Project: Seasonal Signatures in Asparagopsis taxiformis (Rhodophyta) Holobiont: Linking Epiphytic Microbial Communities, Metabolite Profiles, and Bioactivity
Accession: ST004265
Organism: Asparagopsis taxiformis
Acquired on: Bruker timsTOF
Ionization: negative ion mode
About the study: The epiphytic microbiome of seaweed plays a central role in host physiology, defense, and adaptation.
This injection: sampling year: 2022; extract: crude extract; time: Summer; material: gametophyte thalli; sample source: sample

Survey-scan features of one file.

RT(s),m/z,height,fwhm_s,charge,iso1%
28,288.7300,2.9e4,5,-,-
28,262.7391,2.9e4,9,-,-
28,344.6899,2.7e4,5,-,-
28,238.7860,2.6e4,7,-,-
28,492.5459,2.5e4,5,-,-
28,490.5481,2.5e4,5,-,-
28,220.7871,2.5e4,9,-,-
28,342.6920,2.3e4,5,-,-
28,446.5981,2.3e4,5,-,-
28,242.9256,1.9e4,7,-,-
28,196.8865,1.8e4,11,1,16
28,196.8341,1.7e4,7,-,-
28,244.9235,1.6e4,9,-,-
28,448.5963,1.6e4,5,-,-
28,260.9444,1.6e4,5,-,-
28,402.6489,1.5e4,7,-,-
28,258.9464,1.5e4,5,-,-
28,162.8410,1.5e4,7,-,-
28,147.9810,1.5e4,7,-,-
28,216.7915,1.5e4,9,-,-
28,200.7973,1.4e4,9,-,-
28,203.8560,1.4e4,5,-,-
28,298.7427,1.4e4,5,-,-
28,346.6879,1.4e4,5,-,-
28,220.8787,1.4e4,7,-,-
28,179.9557,1.3e4,5,-,-
28,444.6002,1.3e4,7,-,-
28,488.5500,1.3e4,5,-,-
28,266.7350,1.3e4,9,-,-
28,225.9036,1.2e4,7,-,-
28,300.7403,1.2e4,5,-,-
28,494.5438,1.2e4,5,3,91
28,340.8963,1.1e4,11,-,-
28,400.6514,1.1e4,7,-,-
28,194.8366,1.1e4,7,-,-
28,218.8814,1.1e4,9,-,-
28,223.9054,1.0e4,7,-,-
28,277.0064,9.7e3,11,-,-
28,367.9154,9.7e3,5,-,-
28,260.7416,9.5e3,9,-,-
28,348.9878,9.0e3,9,-,-
28,404.6462,8.9e3,5,-,-
28,326.9268,8.8e3,5,-,-
28,302.7056,8.5e3,5,-,-
28,324.9276,8.2e3,7,-,-
28,244.7793,7.3e3,7,-,-
28,338.8984,7.3e3,9,-,-
28,332.8042,6.8e3,7,-,-
28,642.7367,6.7e3,7,-,-
28,322.7874,6.6e3,7,-,-
28,356.7020,6.3e3,7,-,-
28,542.8273,5.7e3,7,-,-
28,366.6451,5.7e3,9,-,-
30,124.9915,4.5e5,11,1,3
30,436.9257,1.4e5,7,1,10
30,289.0703,1.2e5,11,1,11
30,163.8967,1.1e5,7,-,-
30,165.8947,1.1e5,7,-,-
30,434.9277,7.2e4,7,1,11
30,392.9759,7.1e4,7,1,11
30,390.9781,5.6e4,7,-,-
30,152.0389,4.7e4,9,-,-
30,154.9315,4.5e4,9,-,-
30,224.8785,4.3e4,6,-,-
30,318.7416,3.8e4,6,-,-
30,320.7396,3.6e4,6,-,-
30,222.8804,3.3e4,6,-,-
30,190.9756,3.2e4,6,-,-
30,156.9283,3.2e4,9,-,-
30,198.8841,2.7e4,11,1,14
30,691.0265,2.4e4,7,-,-
30,198.7991,2.4e4,9,-,-
30,304.8048,2.3e4,7,-,-
30,258.8377,2.2e4,7,-,-
30,124.0076,2.2e4,11,-,-
30,160.9640,2.0e4,7,-,-
30,306.8027,1.8e4,7,-,-
30,103.0038,1.7e4,9,-,-
30,538.8322,1.6e4,7,-,-
30,540.8294,1.6e4,9,-,-
30,110.9759,1.5e4,7,-,-
30,158.9492,1.5e4,7,-,-
30,347.0291,1.5e4,7,-,-
30,256.8405,1.5e4,7,-,-
30,146.9664,1.4e4,6,-,-
30,316.7440,1.3e4,6,-,-
30,693.0248,1.3e4,7,-,-
30,196.8010,1.2e4,9,-,-
30,302.8072,1.2e4,7,-,-
30,274.7921,1.2e4,7,-,-
30,119.9472,1.2e4,7,-,-
30,106.9809,1.2e4,11,-,-
30,689.0282,1.2e4,7,-,-
30,647.0773,1.1e4,7,-,-
30,206.9105,1.0e4,7,-,-
30,162.9805,9.3e3,6,-,-
30,349.0257,9.0e3,7,-,-
30,176.9601,9.0e3,7,-,-
30,298.8057,8.9e3,7,-,-
30,384.8457,8.7e3,11,-,-
30,204.9123,8.7e3,9,-,-
30,266.8261,8.1e3,9,-,-
30,154.8493,8.0e3,7,-,-
30,322.9889,7.5e3,6,-,-
30,134.9251,7.3e3,7,-,-
30,468.9375,7.2e3,7,-,-
30,253.9471,6.8e3,9,-,-
30,386.8435,6.5e3,11,-,-
30,380.7481,6.5e3,9,-,-
30,132.9271,6.3e3,7,-,-
30,162.9626,6.3e3,9,-,-
30,536.8348,6.0e3,9,-,-
30,300.7917,5.9e3,9,-,-
30,300.8037,5.7e3,11,-,-
30,255.9454,5.7e3,9,-,-
30,276.7491,5.7e3,7,-,-
32,172.8432,2.6e6,7,1,1
32,170.8452,1.3e6,7,-,-
32,218.8314,6.0e5,7,-,-
32,216.8332,5.8e5,7,-,-
32,220.8295,3.0e5,7,-,-
32,214.8353,2.9e5,7,-,-
32,128.8934,1.2e5,7,-,-
32,146.9493,1.1e5,7,-,-
32,262.8217,7.8e4,7,-,-
32,346.7789,5.9e4,7,-,-
32,344.7809,5.6e4,7,-,-
32,148.9464,3.5e4,7,-,-
32,194.9260,3.2e4,7,-,-
32,118.9543,3.1e4,7,-,-
32,130.8907,2.9e4,7,-,-
32,242.8338,2.7e4,11,-,-
32,244.8313,2.1e4,9,-,-
32,196.9231,2.1e4,7,-,-
32,348.7769,1.9e4,7,-,-
32,342.7830,1.8e4,7,-,-
32,300.8321,1.7e4,7,-,-
32,130.9543,1.5e4,7,-,-
32,240.8359,1.4e4,11,-,-
32,302.8302,1.2e4,7,-,-
32,356.9879,1.2e4,9,-,-
32,298.8349,1.2e4,7,-,-
32,346.7381,1.2e4,11,-,-
32,354.9898,1.2e4,9,-,-
32,104.9751,1.1e4,9,-,-
32,174.8811,1.0e4,7,-,-
32,348.7361,1.0e4,9,-,-
32,302.7884,9.3e3,9,-,-
32,120.9514,9.2e3,6,-,-
32,311.0404,8.9e3,11,-,-
32,192.8969,8.8e3,6,-,-
32,499.0904,8.5e3,11,-,-
32,190.8989,7.7e3,6,-,-
32,399.7866,7.4e3,11,-,-
32,328.7236,7.1e3,6,-,-
32,507.1938,6.8e3,11,-,-
34,222.9288,3.1e4,13,1,16
34,220.9309,2.7e4,13,1,18
34,228.8331,1.9e4,15,-,-
34,417.0874,1.7e4,13,1,28
34,332.7279,1.7e4,9,-,-
34,334.7261,1.5e4,9,-,-
34,230.8313,9.6e3,15,-,-
34,381.0068,8.8e3,9,-,-
34,362.9428,8.4e3,13,1,34
34,401.7845,7.7e3,11,-,-
34,298.7753,6.6e3,7,-,-
34,438.9906,6.4e3,11,-,-
34,258.8119,6.1e3,7,-,-
34,206.9819,5.8e3,13,-,-
36,126.9051,8.4e5,34,-,-
36,228.8136,5.7e4,11,-,-
36,230.8114,5.6e4,11,-,-
36,335.0844,4.0e4,13,1,29
36,238.9067,1.5e4,7,-,-
36,236.9085,1.3e4,9,-,-
36,364.9408,1.2e4,13,-,-
36,192.9590,9.6e3,9,-,-
36,299.0066,9.6e3,9,-,-
36,211.8829,7.2e3,11,-,-
36,134.9857,5.9e3,13,-,-
36,477.0975,5.7e3,13,-,-
37,201.0258,4.7e5,13,1,17
37,343.0379,4.8e4,11,1,37
37,159.0151,2.9e4,9,1,17
37,359.0153,2.8e4,11,1,23
37,187.0101,2.5e4,11,1,15
37,157.0359,2.2e4,15,1,20
37,301.0272,1.4e4,9,-,-
37,143.0204,1.1e4,13,-,-
37,329.0221,7.2e3,9,-,-
37,156.8884,6.4e3,19,-,-
37,374.9928,6.0e3,11,-,-
37,241.0185,5.8e3,8,-,-
39,217.0035,1.7e5,19,1,7
39,200.8382,4.4e4,21,-,-
39,174.9928,2.7e4,14,-,-
39,202.9878,1.0e4,14,-,-
39,317.0047,8.9e3,11,-,-
41,202.8362,2.3e4,19,-,-
41,198.8403,2.3e4,18,-,-
45,380.7145,1.6e5,20,-,-
46,168.9466,1.1e6,16,1,4
46,172.9409,1.2e5,16,1,5
46,276.7996,7.4e4,32,-,-
46,111.9303,1.6e4,16,-,-
46,392.6609,1.2e4,16,-,-
46,390.6631,1.0e4,18,-,-
48,109.9333,2.2e4,17,-,-
48,142.9488,8.2e3,16,-,-
50,214.8939,5.2e4,17,1,5
50,212.8962,3.6e4,18,1,5
50,140.9517,1.2e4,17,-,-
53,440.6450,2.2e4,20,-,-
54,438.6497,5.6e4,20,-,-
54,258.8435,2.7e4,42,-,-
55,260.8417,1.4e4,35,-,-
55,256.8457,1.3e4,43,-,-
56,188.9055,1.1e4,31,-,-
67,226.8306,2.5e4,40,-,-
77,128.8934,6.0e3,79,-,-
85,158.9177,4.9e4,41,-,-
90,162.9119,1.6e4,41,-,-
91,160.9148,4.7e4,43,-,-
96,148.9463,1.1e4,56,-,-
96,330.7211,7.2e3,53,-,-
98,160.8432,1.4e4,57,-,-
100,146.9493,3.1e4,55,-,-
101,328.7235,1.4e4,57,-,-
101,326.7256,1.2e4,51,-,-
101,162.8411,7.0e3,58,-,-
103,158.8452,7.3e3,55,-,-
103,248.7559,6.3e3,81,-,-
106,252.7518,1.7e4,97,-,-
111,182.8251,1.2e4,245,-,-
114,254.7498,6.2e3,82,-,-
117,250.7539,1.8e4,95,-,-
118,180.8271,6.8e3,262,-,-
124,184.8230,6.7e3,246,-,-
138,204.8651,5.9e3,53,-,-
201,246.8170,9.1e3,76,-,-
210,250.8126,1.4e4,78,-,-
213,248.8149,1.8e4,82,-,-
218,192.8790,3.2e4,36,-,-
218,198.8701,5.7e3,35,-,-
219,196.8731,2.2e4,36,-,-
220,194.8760,4.3e4,36,-,-
220,138.9361,5.9e3,36,-,-
248,116.8933,1.7e4,26,-,-
249,238.8261,4.9e4,20,1,4
249,242.8206,9.3e3,20,-,-
251,236.8287,2.4e4,21,-,-
251,114.8957,1.5e4,23,-,-
273,282.7757,4.9e4,17,1,4
273,280.7780,2.1e4,15,-,-
273,286.7708,1.7e4,15,-,-
287,242.1766,7.1e3,10,-,-
303,181.1348,2.4e5,10,1,11
306,302.7893,2.6e4,10,-,-
306,304.7869,1.8e4,10,-,-
306,300.7913,1.3e4,10,-,-
306,230.8054,5.6e3,9,-,-
308,460.6351,6.1e3,8,-,-
309,328.7235,4.8e4,36,1,4
309,160.8431,4.6e4,52,-,-
309,326.7256,4.2e4,36,1,4
309,324.7278,1.2e4,36,-,-
309,140.9381,9.9e3,9,-,-
309,138.9402,8.6e3,10,-,-
311,414.7237,2.2e5,9,1,7
311,412.7259,2.0e5,9,1,7
311,410.7280,5.8e4,9,1,7
311,346.7388,5.4e4,10,1,6
311,252.7519,4.3e4,12,-,-
311,158.8452,2.4e4,48,-,-
311,162.8411,2.1e4,53,-,-
311,350.7347,1.9e4,10,-,-
311,344.7408,1.9e4,10,-,-
311,418.7191,1.8e4,9,-,-
311,158.9492,1.6e4,9,-,-
311,254.7500,1.5e4,12,-,-
311,248.7560,1.5e4,12,-,-
311,209.0857,7.9e3,9,-,-
311,274.7541,7.4e3,9,-,-
311,276.7520,6.3e3,10,-,-
311,222.8710,6.0e3,12,-,-
313,250.7538,4.4e4,12,-,-
316,404.6945,6.8e4,9,1,5
316,402.6969,4.7e4,9,-,-
316,239.0779,2.1e4,33,1,19
316,400.6991,1.4e4,9,-,-
316,408.6899,1.1e4,9,-,-
316,324.7684,7.0e3,9,-,-
316,322.7709,6.4e3,9,-,-
318,458.6734,3.4e4,8,-,-
318,456.6751,2.3e4,8,-,-
318,238.7537,2.2e4,8,-,-
318,406.6338,2.1e4,8,-,-
318,460.6716,2.0e4,8,-,-
318,240.7519,2.0e4,10,-,-
318,408.6312,1.9e4,8,-,-
318,394.7246,1.8e4,7,-,-
318,478.6186,1.4e4,10,-,-
318,502.5784,1.4e4,8,-,-
318,404.6359,1.3e4,8,-,-
318,480.6167,1.1e4,10,-,-
318,504.5764,1.1e4,8,-,-
318,392.7269,9.9e3,7,-,-
318,396.7229,9.0e3,10,-,-
318,476.6209,8.4e3,10,-,-
318,434.6285,8.0e3,10,-,-
318,236.7559,7.1e3,10,-,-
318,500.5807,6.8e3,8,-,-
318,410.6294,6.8e3,10,-,-
318,506.5743,6.7e3,8,-,-
318,194.8042,6.7e3,8,-,-
318,436.6263,6.2e3,8,-,-
318,454.6770,6.0e3,8,-,-
318,242.7497,5.7e3,8,-,-
322,448.6445,1.5e6,8,1,5
322,446.6466,8.8e5,8,1,6
322,452.6401,4.4e5,8,1,6
322,444.6487,2.1e5,8,1,5
322,366.7203,9.2e4,8,1,6
322,364.7224,2.9e4,8,-,-
322,288.8099,1.8e4,8,-,-
322,290.8077,1.3e4,9,-,-
322,372.7139,9.4e3,11,-,-
322,286.8119,9.2e3,11,-,-
323,368.7182,1.1e5,8,1,6
323,286.7945,6.1e3,8,-,-
325,538.5456,5.7e3,7,-,-
326,418.2000,4.7e4,9,1,28
328,209.0855,9.9e3,7,-,-
328,157.1235,9.7e3,8,-,-
328,504.6620,6.9e3,7,-,-
328,312.7682,6.0e3,8,-,-
328,506.6598,5.8e3,7,-,-
329,293.1762,8.8e4,7,1,20
329,236.1057,3.1e4,7,1,16
329,221.1548,1.9e4,7,-,-
330,164.0717,1.8e4,8,-,-
333,277.1811,1.9e4,7,1,20
333,494.5919,1.8e4,6,-,-
333,492.5940,1.8e4,6,-,-
333,490.5960,9.6e3,6,-,-
333,496.5896,8.2e3,6,-,-
338,221.0854,1.9e4,11,1,11
340,223.1010,7.5e3,9,-,-
344,465.7034,6.7e3,12,-,-
345,249.1167,8.4e3,8,-,-
346,540.5804,2.1e4,7,-,-
346,538.5825,1.4e4,7,-,-
346,542.5787,1.3e4,7,-,-
348,372.6729,1.3e4,80,-,-
349,116.9286,1.8e4,147,-,-
351,374.6709,8.4e3,83,-,-
355,370.6749,8.7e3,83,-,-
356,188.9395,7.5e3,152,-,-
359,167.1080,7.3e3,8,-,-
363,484.6034,1.4e4,7,-,-
363,482.6056,1.4e4,7,-,-
363,322.7710,1.2e4,9,-,-
363,530.5903,1.2e4,11,-,-
363,324.7689,1.0e4,9,-,-
363,528.5926,7.9e3,11,-,-
363,480.6077,7.2e3,9,-,-
363,532.5891,6.9e3,11,-,-
363,486.6008,6.4e3,7,-,-
365,528.5533,6.1e5,8,1,5
365,526.5553,5.2e5,8,1,5
365,368.7182,3.3e5,9,1,5
365,366.7203,2.7e5,9,1,5
365,524.5574,2.6e5,8,1,6
365,532.5488,1.1e5,9,1,5
365,364.7225,8.2e4,9,1,5
365,522.5596,4.6e4,8,-,-
365,372.7138,2.7e4,9,-,-
365,658.5878,7.1e3,9,-,-
366,574.5413,3.4e5,9,1,6
366,572.5432,2.0e5,9,1,5
366,578.5370,1.1e5,9,1,6
366,570.5450,4.5e4,9,1,7
366,286.7403,2.9e4,9,-,-
366,286.7944,2.8e4,9,-,-
366,414.7067,2.1e4,9,-,-
366,288.7918,1.8e4,9,-,-
366,416.7042,1.6e4,9,-,-
366,284.7421,1.5e4,9,-,-
366,288.7381,1.4e4,9,-,-
366,284.7964,1.2e4,9,-,-
366,412.7083,9.2e3,9,-,-
366,227.1291,6.1e3,9,-,-
368,277.1813,2.1e5,9,1,18
368,237.1167,7.2e3,9,-,-
370,412.6679,2.9e5,7,1,5
370,410.6699,1.9e5,7,1,6
370,408.6720,4.7e4,7,-,-
370,416.6640,4.4e4,7,-,-
370,330.7436,1.1e4,9,-,-
